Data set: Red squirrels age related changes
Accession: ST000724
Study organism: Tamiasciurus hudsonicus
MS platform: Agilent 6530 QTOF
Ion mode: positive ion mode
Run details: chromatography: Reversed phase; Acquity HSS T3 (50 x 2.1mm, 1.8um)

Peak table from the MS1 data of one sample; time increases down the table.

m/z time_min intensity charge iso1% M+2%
273.028 22.25 5.9e3 - - -
395.228 22.25 3.7e3 - - -
447.334 22.25 3.5e3 - - -
422.247 22.25 3.5e3 - - -
195.015 22.25 3.4e3 - - -
529.350 22.25 3.2e3 - - -
671.405 22.25 3.2e3 - - -
101.965 22.25 3.0e3 - - -
143.959 22.26 2.3e4 - - -
184.985 22.26 1.9e4 - - -
719.405 22.26 1.4e4 1 47 -
595.381 22.26 1.3e4 1 43 -
487.338 22.26 1.0e4 1 33 25
141.959 22.26 8.6e3 - - -
485.326 22.26 8.4e3 1 33 -
505.347 22.26 8.0e3 1 39 -
305.248 22.26 7.7e3 - - -
99.969 22.26 7.3e3 - - -
140.995 22.26 7.2e3 - - -
503.331 22.26 6.6e3 - - -
531.357 22.26 4.8e3 1 40 -
167.018 22.26 3.9e3 - - -
345.241 22.26 3.8e3 - - -
501.315 22.26 3.6e3 - - -
479.331 22.26 3.2e3 - - -
590.423 22.26 3.2e3 - - -
142.990 22.26 3.0e3 - - -
639.408 22.27 1.3e4 1 42 -
263.237 22.27 1.1e4 - - -
313.274 22.27 7.1e3 - - -
634.450 22.27 3.7e3 - - -
678.476 22.27 3.6e3 - - -
375.253 22.27 3.4e3 - - -
318.251 22.27 3.4e3 - - -
416.772 22.28 1.5e4 2 51 -
592.337 22.28 1.3e4 - - -
727.458 22.28 8.1e3 - - -
389.266 22.28 5.0e3 - - -
765.986 22.29 1.6e4 2 91 -
771.476 22.29 9.7e3 - - -
522.796 22.29 6.1e3 - - -
523.799 22.29 5.4e3 - - -
770.464 22.29 3.7e3 - - -
526.803 22.29 3.7e3 - - -
771.963 22.29 1.6e4 2 81 -
770.963 22.29 6.0e3 - - -
815.512 22.29 3.3e3 1 55 -
478.328 22.30 6.6e3 - - -
949.622 22.33 1.9e4 1 53 18
989.620 22.33 3.0e3 - - -
971.604 22.34 7.1e3 1 54 -
787.982 22.34 8.0e3 2 86 -
277.631 22.34 7.9e3 2 29 -
476.277 22.34 7.2e3 - - -
429.319 22.34 5.0e3 - - -
775.980 22.34 4.3e3 2 96 -
796.967 22.34 4.1e3 2 75 -
975.640 22.34 3.7e3 1 55 -
494.290 22.34 3.5e3 - - -
599.438 22.34 3.0e3 - - -
276.633 22.35 1.6e4 2 30 -
540.320 22.35 1.6e4 2 60 -
297.147 22.35 1.3e4 2 28 -
480.312 22.35 8.4e3 - - -
275.634 22.35 6.2e3 2 31 -
521.333 22.35 6.1e3 - - -
549.321 22.35 6.0e3 - - -
298.146 22.35 5.3e3 - - -
790.988 22.35 4.0e3 2 78 -
549.805 22.35 3.7e3 1 53 -
297.235 22.35 3.6e3 - - -
537.305 22.35 3.1e3 - - -
526.302 22.36 6.9e3 - - -
580.302 22.36 5.3e3 1 49 -
301.641 22.36 4.0e3 - - -
502.321 22.36 3.2e3 - - -
292.654 22.37 1.3e4 2 31 -
504.313 22.37 1.1e4 - - -
351.251 22.37 8.0e3 1 27 -
434.772 22.37 6.4e3 - - -
104.107 22.37 4.5e3 - - -
586.308 22.37 3.7e3 1 41 -
381.243 22.37 3.4e3 - - -
341.265 22.38 2.1e4 - - -
285.222 22.38 1.5e4 1 24 -
505.339 22.38 1.0e4 - - -
594.374 22.38 1.0e4 1 42 -
648.387 22.38 5.8e3 - - -
982.667 22.38 5.8e3 1 63 -
984.682 22.38 5.6e3 1 52 29
336.323 22.38 4.8e3 - - -
299.257 22.38 4.6e3 - - -
267.213 22.38 4.1e3 - - -
368.425 22.38 3.8e3 - - -
178.103 22.38 3.4e3 - - -
433.298 22.38 3.2e3 - - -
592.337 22.39 2.0e4 1 36 -
321.240 22.39 1.1e4 1 24 -
140.995 22.39 8.3e3 - - -
389.269 22.39 6.1e3 - - -
335.256 22.39 4.8e3 - - -
387.259 22.39 4.8e3 - - -
576.280 22.39 4.5e3 - - -
304.655 22.39 4.4e3 - - -
559.391 22.39 4.3e3 - - -
513.358 22.39 4.0e3 - - -
575.390 22.39 3.7e3 - - -
573.372 22.39 3.4e3 - - -
447.338 22.39 3.0e3 - - -
84.960 22.39 2.2e4 - - -
487.340 22.39 1.9e4 1 32 -
489.353 22.39 1.3e4 1 32 20
506.358 22.39 1.2e4 - - -
99.969 22.39 9.7e3 - - -
507.364 22.39 9.2e3 - - -
141.959 22.39 9.1e3 - - -
529.337 22.39 8.4e3 1 44 -
309.236 22.39 5.7e3 - - -
485.325 22.39 5.5e3 1 33 -
449.357 22.39 5.5e3 - - -
116.986 22.39 3.9e3 - - -
142.990 22.39 3.5e3 - - -
305.244 22.39 3.3e3 - - -
126.986 22.39 3.2e3 - - -
363.308 22.39 3.2e3 - - -
167.014 22.39 3.1e3 - - -
467.352 22.39 3.1e3 - - -
311.256 22.39 3.0e3 - - -
327.232 22.40 8.5e3 - - -
319.263 22.40 6.0e3 1 27 -
383.258 22.40 5.5e3 - - -
350.220 22.40 4.5e3 - - -
424.361 22.40 3.6e3 - - -
365.265 22.40 3.2e3 - - -
528.819 22.41 6.3e3 - - -
537.312 22.41 4.6e3 2 59 -
538.308 22.41 3.4e3 - - -
473.345 22.42 2.3e4 1 27 -
288.641 22.42 9.9e3 2 32 -
788.991 22.42 4.1e3 2 98 -
468.385 22.42 4.0e3 - - -
517.371 22.43 1.9e4 - - -
805.008 22.43 1.3e4 2 92 -
810.987 22.43 1.3e4 2 81 -
290.639 22.43 1.2e4 1 19 10
549.317 22.43 9.6e3 2 48 -
552.316 22.43 8.0e3 2 49 -
560.314 22.43 7.0e3 - - -
288.141 22.43 4.1e3 - - -
625.453 22.43 3.0e3 1 53 -
561.394 22.44 1.8e4 - - -
548.813 22.44 4.8e3 - - -
809.987 22.44 4.5e3 2 71 -
556.442 22.44 4.2e3 - - -
605.424 22.44 1.5e4 1 39 -
600.467 22.44 3.9e3 1 36 -
272.665 22.44 3.8e3 2 36 -
780.979 22.44 3.6e3 1 54 -
502.292 22.45 2.0e4 - - -
649.449 22.45 1.3e4 1 36 12
606.310 22.45 6.6e3 1 47 -
520.811 22.45 5.5e3 - - -
617.277 22.45 4.4e3 - - -
612.324 22.45 4.1e3 - - -
291.142 22.45 4.1e3 - - -
644.492 22.45 3.3e3 - - -
354.409 22.46 1.9e4 1 30 -
693.476 22.46 1.0e4 1 43 -
737.500 22.46 7.4e3 1 42 -
781.517 22.46 6.4e3 1 41 -
825.552 22.46 3.1e3 - - -
381.244 22.46 3.0e3 - - -
548.366 22.47 8.5e3 - - -
535.336 22.47 6.6e3 - - -
535.830 22.47 4.3e3 - - -
424.277 22.47 3.3e3 - - -
602.298 22.48 4.3e3 1 45 46
520.331 22.49 1.3e4 - - -
479.355 22.49 4.6e3 - - -
676.416 22.49 3.2e3 - - -
259.649 22.49 1.7e4 2 27 -
321.241 22.49 6.7e3 - - -
373.754 22.49 5.4e3 - - -
317.215 22.49 5.2e3 - - -
499.320 22.49 4.8e3 - - -
281.247 22.49 4.7e3 - - -
319.232 22.49 4.6e3 - - -
674.407 22.49 4.4e3 1 47 -
652.419 22.49 3.8e3 1 67 -
986.693 22.49 3.6e3 - - -
622.411 22.49 3.2e3 1 54 42
981.643 22.49 3.1e3 - - -
308.190 22.50 2.2e4 - - -
267.164 22.50 1.7e4 - - -
561.410 22.50 1.5e4 1 38 -
326.164 22.50 1.3e4 - - -
495.369 22.50 7.7e3 - - -
429.277 22.50 6.4e3 - - -
324.163 22.50 4.9e3 - - -
328.159 22.50 4.8e3 - - -
469.320 22.50 4.5e3 - - -
517.361 22.50 4.2e3 - - -
451.367 22.50 3.9e3 - - -
268.161 22.50 3.6e3 - - -
960.677 22.50 3.4e3 - - -
487.344 22.51 1.6e4 - - -
465.356 22.51 1.2e4 - - -
353.229 22.51 9.0e3 - - -
485.331 22.51 7.5e3 1 38 -
473.332 22.51 7.2e3 1 30 -
514.349 22.51 5.7e3 - - -
238.626 22.51 5.5e3 - - -
365.191 22.51 5.4e3 - - -
305.663 22.51 4.6e3 2 44 -
425.360 22.51 4.3e3 - - -
577.401 22.51 4.0e3 - - -
437.316 22.51 3.9e3 - - -
154.599 22.51 3.8e3 - - -
989.689 22.51 3.5e3 1 91 53
389.269 22.51 3.1e3 - - -
274.656 22.52 1.7e4 2 35 -
534.355 22.52 1.3e4 - - -
401.268 22.52 1.2e4 1 29 -
530.333 22.52 9.3e3 - - -
197.121 22.52 7.2e3 - - -
372.311 22.52 6.1e3 - - -
263.237 22.52 5.6e3 - - -
684.574 22.52 3.0e3 - - -
413.269 22.53 4.9e3 - - -
582.543 22.53 3.6e3 - - -
413.769 22.54 4.3e3 2 69 -
660.411 22.54 8.6e3 - - -
256.263 22.54 8.6e3 - - -
538.482 22.54 8.0e3 - - -
393.299 22.54 7.9e3 - - -
359.154 22.54 7.1e3 - - -
638.430 22.54 5.9e3 - - -
325.220 22.54 4.3e3 - - -
682.371 22.54 3.7e3 - - -
375.288 22.54 3.2e3 - - -
415.283 22.55 2.1e4 1 30 -
690.433 22.55 1.2e4 - - -
260.659 22.55 1.1e4 2 33 -
636.424 22.55 1.1e4 - - -
341.183 22.55 7.4e3 - - -
608.562 22.55 6.5e3 - - -
710.400 22.55 5.6e3 - - -
411.770 22.55 4.7e3 - - -
357.149 22.55 4.7e3 - - -
970.702 22.55 3.6e3 1 76 58
440.315 22.56 1.6e4 - - -
399.770 22.56 1.6e4 - - -
595.402 22.56 1.3e4 1 43 -
400.280 22.56 8.2e3 - - -
613.379 22.56 7.1e3 - - -
333.153 22.56 6.8e3 1 27 -
459.321 22.56 6.2e3 - - -
293.664 22.56 5.9e3 2 37 -
281.243 22.56 5.2e3 - - -
333.242 22.56 4.3e3 - - -
269.645 22.56 4.2e3 - - -
349.271 22.56 3.8e3 - - -
798.530 22.56 3.4e3 1 57 -
620.433 22.56 3.3e3 - - -
461.326 22.57 2.3e4 - - -
688.419 22.57 1.7e4 1 45 -
666.436 22.57 1.6e4 1 38 -
351.254 22.57 1.3e4 - - -
260.657 22.57 1.1e4 2 35 -
462.320 22.57 9.2e3 - - -
159.093 22.57 8.8e3 2 30 -
555.367 22.57 7.7e3 1 44 -
301.209 22.57 5.9e3 - - -
435.317 22.57 4.6e3 - - -
301.143 22.57 4.3e3 - - -
477.353 22.57 4.0e3 - - -
261.219 22.57 3.7e3 - - -
352.253 22.57 3.2e3 - - -
629.432 22.57 3.1e3 - - -
467.370 22.58 1.0e4 - - -
305.245 22.58 9.0e3 - - -
223.169 22.58 5.7e3 - - -
479.353 22.58 4.9e3 - - -
283.263 22.58 3.7e3 - - -
447.340 22.58 3.6e3 - - -
647.441 22.58 3.4e3 - - -
528.345 22.59 1.8e4 1 48 -
311.256 22.59 8.6e3 1 22 -
634.576 22.59 8.2e3 - - -
427.383 22.59 6.1e3 - - -
361.272 22.59 5.5e3 - - -
101.965 22.59 4.0e3 - - -
405.274 22.59 3.3e3 - - -
279.160 22.59 3.2e3 - - -
691.316 22.59 2.3e4 1 42 10
420.774 22.59 8.1e3 - - -
984.683 22.59 3.3e3 1 59 -
938.644 22.60 8.0e3 1 51 49
964.661 22.60 4.8e3 1 63 45
408.775 22.61 1.7e4 2 52 -
331.226 22.61 1.0e4 1 25 -
543.844 22.61 8.2e3 - - -
604.313 22.61 5.5e3 - - -
419.317 22.61 4.3e3 - - -
816.538 22.61 4.2e3 1 61 33
998.699 22.61 3.3e3 - - -
356.286 22.61 3.2e3 - - -
399.309 22.62 2.3e4 1 27 -
337.273 22.62 1.6e4 1 24 -
441.302 22.62 9.1e3 1 33 -
417.298 22.62 8.2e3 1 29 -
537.397 22.62 8.2e3 1 46 -
614.344 22.62 6.4e3 - - -
385.272 22.62 6.3e3 1 29 -
660.589 22.62 5.9e3 1 49 -
545.353 22.62 5.1e3 - - -
521.381 22.62 4.2e3 - - -
356.175 22.62 3.5e3 - - -
822.550 22.62 3.0e3 1 65 -
237.220 22.62 2.9e3 - - -
610.577 22.63 2.0e4 1 48 11
311.154 22.63 1.7e4 1 25 43
334.207 22.63 1.3e4 - - -
672.422 22.63 1.2e4 1 47 21
255.232 22.63 1.2e4 1 20 -
494.367 22.63 9.8e3 1 51 -
336.178 22.63 8.3e3 - - -
335.254 22.63 8.2e3 - - -
350.178 22.63 8.1e3 - - -
481.351 22.63 6.8e3 - - -
299.197 22.63 6.5e3 - - -
309.238 22.63 6.3e3 - - -
365.270 22.63 5.9e3 - - -
309.152 22.63 5.5e3 - - -
534.387 22.63 5.3e3 - - -
297.277 22.63 4.9e3 - - -
340.177 22.63 4.5e3 - - -
429.303 22.63 4.2e3 1 38 -
682.416 22.63 4.2e3 - - -
277.215 22.63 3.2e3 - - -
475.342 22.64 1.3e4 1 31 -
488.357 22.64 1.2e4 - - -
517.381 22.64 9.9e3 - - -
339.189 22.64 5.2e3 - - -
400.779 22.64 4.7e3 - - -
363.288 22.64 4.5e3 - - -
542.367 22.64 3.7e3 - - -
535.852 22.64 3.1e3 - - -
619.440 22.64 2.1e4 - - -
663.465 22.64 1.7e4 1 44 -
273.666 22.64 1.4e4 2 40 -
707.491 22.64 1.3e4 1 42 16
413.307 22.64 8.1e3 - - -
751.519 22.64 8.0e3 1 55 -
795.543 22.64 6.0e3 1 47 -
570.455 22.64 5.7e3 - - -
839.571 22.64 4.6e3 - - -
520.354 22.64 4.0e3 - - -
281.247 22.64 3.9e3 - - -
449.338 22.64 3.1e3 - - -
349.276 22.64 3.1e3 - - -
559.396 22.65 2.1e4 1 38 -
331.283 22.65 1.9e4 - - -
491.369 22.65 1.6e4 1 31 -
540.498 22.65 1.5e4 1 47 -
561.409 22.65 1.2e4 - - -
313.274 22.65 1.2e4 - - -
557.381 22.65 1.1e4 - - -
879.741 22.65 1.1e4 1 67 32
185.119 22.65 9.4e3 - - -
463.341 22.65 8.5e3 - - -
671.573 22.65 8.4e3 1 58 24
485.330 22.65 8.0e3 - - -
466.335 22.65 7.9e3 - - -
633.468 22.65 7.7e3 - - -
638.406 22.65 7.6e3 1 42 24
321.242 22.65 7.4e3 - - -
563.421 22.65 7.2e3 - - -
641.435 22.65 5.3e3 - - -
660.400 22.65 5.3e3 - - -
501.362 22.65 5.2e3 - - -
453.330 22.65 4.9e3 - - -
369.351 22.65 4.8e3 - - -
614.470 22.65 4.8e3 - - -
522.595 22.65 4.0e3 - - -
304.263 22.65 3.5e3 - - -
643.428 22.65 3.4e3 - - -
438.803 22.65 3.4e3 - - -
573.386 22.65 3.1e3 - - -
174.957 22.65 3.0e3 - - -
145.954 22.66 1.1e4 - - -
455.317 22.66 6.0e3 - - -
287.235 22.66 4.9e3 - - -
624.590 22.66 3.2e3 - - -
286.229 22.66 3.0e3 - - -
662.608 22.67 2.3e4 1 50 -
446.802 22.67 8.1e3 - - -
312.161 22.68 7.0e3 - - -
550.375 22.68 3.4e3 - - -
808.033 22.69 1.4e4 2 91 -
